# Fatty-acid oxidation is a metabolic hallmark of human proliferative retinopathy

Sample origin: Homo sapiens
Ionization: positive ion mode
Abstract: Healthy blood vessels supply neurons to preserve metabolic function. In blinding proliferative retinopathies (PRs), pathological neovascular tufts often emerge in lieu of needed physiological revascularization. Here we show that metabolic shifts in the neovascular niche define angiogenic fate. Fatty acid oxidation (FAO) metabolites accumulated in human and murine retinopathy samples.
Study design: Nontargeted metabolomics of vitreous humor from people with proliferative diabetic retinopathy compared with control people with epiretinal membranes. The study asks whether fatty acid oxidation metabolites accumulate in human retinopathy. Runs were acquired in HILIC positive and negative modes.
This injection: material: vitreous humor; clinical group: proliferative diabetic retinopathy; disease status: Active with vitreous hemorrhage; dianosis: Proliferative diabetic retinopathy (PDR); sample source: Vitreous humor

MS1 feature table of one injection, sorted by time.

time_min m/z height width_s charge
7.21 329.142 4.2e5 4 1
7.21 182.985 2.2e5 2 -
7.21 759.638 1.3e5 5 1
7.21 141.959 1.2e5 2 -
7.21 328.248 1.1e5 4 -
7.21 781.620 1.1e5 4 1
7.22 152.071 1.3e5 5 -
7.23 312.041 9.2e5 6 1
7.23 217.107 5.4e5 2 -
7.24 75.100 8.1e5 13 1
7.24 753.588 2.8e5 7 1
7.25 171.149 1.8e6 17 -
7.25 316.248 7.0e5 3 1
7.25 83.060 5.9e5 8 -
7.25 144.102 1.2e5 5 -
7.26 165.113 1.4e6 4 -
7.26 175.071 3.6e5 3 -
7.26 731.606 3.4e5 6 1
7.26 729.591 1.9e5 5 1
7.27 134.117 8.9e5 4 1
7.27 90.977 8.6e5 5 -
7.28 158.964 1.3e6 4 -
7.28 141.000 6.3e5 9 -
7.28 216.923 1.9e5 6 -
7.28 115.087 1.1e5 4 -
7.29 165.113 1.5e6 4 1
7.29 314.233 5.3e5 4 1
7.29 104.107 4.1e5 4 1
7.29 270.978 3.8e5 3 -
7.29 183.074 2.1e5 4 -
7.29 751.573 1.6e5 6 1
7.29 156.100 1.5e5 3 -
7.29 242.925 1.4e5 4 -
7.30 126.066 1.5e5 3 -
7.31 703.575 6.3e5 4 1
7.31 302.232 2.0e5 4 1
7.31 173.078 1.8e5 4 -
7.32 192.159 1.2e6 3 1
7.32 725.557 1.1e6 4 1
7.32 793.544 6.8e5 4 1
